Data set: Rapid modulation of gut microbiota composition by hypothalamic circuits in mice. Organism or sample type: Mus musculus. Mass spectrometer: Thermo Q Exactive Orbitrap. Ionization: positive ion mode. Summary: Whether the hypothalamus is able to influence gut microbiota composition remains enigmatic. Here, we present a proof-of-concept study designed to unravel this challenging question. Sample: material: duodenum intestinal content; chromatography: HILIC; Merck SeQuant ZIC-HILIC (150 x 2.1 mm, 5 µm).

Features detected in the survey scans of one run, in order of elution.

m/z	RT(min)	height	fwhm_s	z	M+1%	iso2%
120.0948	16.97	1.6e5	71	-	-	-
247.0373	16.97	1.4e5	19	-	-	-
147.1030	16.97	1.4e5	16	-	-	-
131.1179	16.97	1.4e5	485	-	-	-
183.1127	16.97	9.0e4	19	-	-	-
167.0815	16.97	8.3e4	23	-	-	-
123.0996	16.97	7.5e4	83	-	-	-
145.0973	16.97	6.8e4	39	-	-	-
209.1033	16.97	6.2e4	22	-	-	-
426.3209	16.97	6.1e4	173	-	-	-
77.0364	16.97	5.9e4	39	-	-	-
228.1704	16.97	5.4e4	19	-	-	-
179.1178	16.97	4.9e4	58	-	-	-
341.2179	16.97	4.2e4	13	-	-	-
136.0482	17.02	5.3e5	173	-	-	-
375.2345	17.02	3.1e5	16	-	-	-
114.0623	17.02	2.8e5	77	-	-	-
346.2081	17.02	2.8e5	10	-	-	-
363.2234	17.02	2.7e5	13	-	-	-
417.2451	17.02	2.3e5	13	-	-	-
310.1758	17.02	2.3e5	10	-	-	-
83.0398	17.02	1.8e5	39	-	-	-
560.3396	17.02	1.5e5	13	-	-	-
185.1284	17.08	1.6e6	19	2	20	-
369.2493	17.08	6.1e5	19	1	16	-
361.2188	17.08	2.2e5	16	-	-	-
132.0768	17.13	9.4e5	16	-	-	-
290.1819	17.13	4.2e5	19	-	-	-
123.5943	17.13	3.5e5	13	-	-	-
114.0626	17.13	3.0e5	80	-	-	-
205.1546	17.13	1.8e5	16	-	-	-
625.8252	17.13	8.9e4	13	2	54	-
650.3828	17.13	8.1e4	22	2	85	-
121.0838	17.13	6.2e4	32	-	-	-
92.0592	17.13	5.3e4	23	-	-	-
165.0509	17.13	4.4e4	173	-	-	-
257.1242	17.18	6.3e5	13	-	-	-
475.2410	17.18	6.0e5	16	1	26	-
329.1928	17.18	5.1e5	16	-	-	-
430.2656	17.18	2.6e5	16	-	-	-
146.0923	17.18	7.5e4	295	-	-	-
319.1973	17.24	2.7e5	19	-	-	-
402.2457	17.24	5.0e4	13	-	-	-
112.0393	17.24	3.6e4	32	-	-	-
260.1966	17.29	4.1e5	13	-	-	-
70.0653	17.29	2.4e5	71	-	-	-
187.1441	17.29	1.5e5	19	-	-	-
177.0610	17.29	1.1e5	16	-	-	-
114.0345	17.29	7.5e4	26	-	-	-
200.9965	17.29	4.4e4	35	-	-	-
92.0369	17.29	4.3e4	103	-	-	-
317.1928	17.35	9.3e5	13	-	-	-
115.0866	17.35	8.5e5	26	1	7	-
246.1559	17.35	7.4e5	13	-	-	-
338.1818	17.35	5.2e5	16	-	-	-
315.2024	17.35	4.3e5	19	-	-	-
345.2130	17.35	2.8e5	23	-	-	-
244.1653	17.35	2.0e5	13	-	-	-
83.0406	17.35	1.1e5	26	-	-	-
418.2654	17.35	9.1e4	16	-	-	-
114.0998	17.35	8.2e4	35	-	-	-
230.1861	17.35	6.0e4	125	-	-	-
185.0921	17.35	5.9e4	337	-	-	-
168.1131	17.35	5.9e4	19	-	-	-
212.1029	17.35	5.0e4	138	-	-	-
210.1124	17.35	4.8e4	74	-	-	-
262.1760	17.40	2.2e5	16	-	-	-
333.2131	17.40	1.1e5	13	-	-	-
118.0662	17.45	6.1e5	13	-	-	-
359.2034	17.45	7.6e4	16	-	-	-
428.7844	17.51	1.4e5	13	-	-	-
148.0427	17.51	4.0e4	179	-	-	-
310.1758	17.56	3.8e5	13	-	-	-
388.2300	17.56	1.0e5	22	-	-	-
298.1508	17.56	8.4e4	16	-	-	-
390.2344	17.56	6.7e4	13	-	-	-
244.1289	17.56	4.4e4	13	-	-	-
284.1351	17.61	5.9e5	16	-	-	-
218.1498	17.61	4.1e5	13	-	-	-
243.1086	17.61	3.8e5	19	-	-	-
306.1169	17.61	1.4e5	13	-	-	-
144.6177	17.61	1.3e5	13	-	-	-
343.2085	17.61	5.6e4	13	-	-	-
360.2237	17.61	5.4e4	42	-	-	-
265.0904	17.61	5.1e4	19	-	-	-
288.2279	17.67	4.7e5	16	1	14	-
301.1868	17.67	1.1e5	13	-	-	-
347.2032	17.67	9.0e4	13	-	-	-
402.2346	17.67	6.5e4	16	-	-	-
183.9651	17.67	3.7e4	54	-	-	-
270.1194	17.72	5.2e5	19	1	7	-
235.0800	17.72	1.8e5	13	-	-	-
213.6390	17.72	1.2e5	16	-	-	-
292.1012	17.72	9.8e4	19	-	-	-
153.1134	17.72	5.2e4	38	-	-	-
289.1868	17.77	5.0e5	13	-	-	-
110.0600	17.77	1.5e5	29	-	-	-
278.1280	17.77	1.2e5	32	-	-	-
333.1876	17.77	1.0e5	16	-	-	-
336.2440	17.77	8.3e4	16	-	-	-
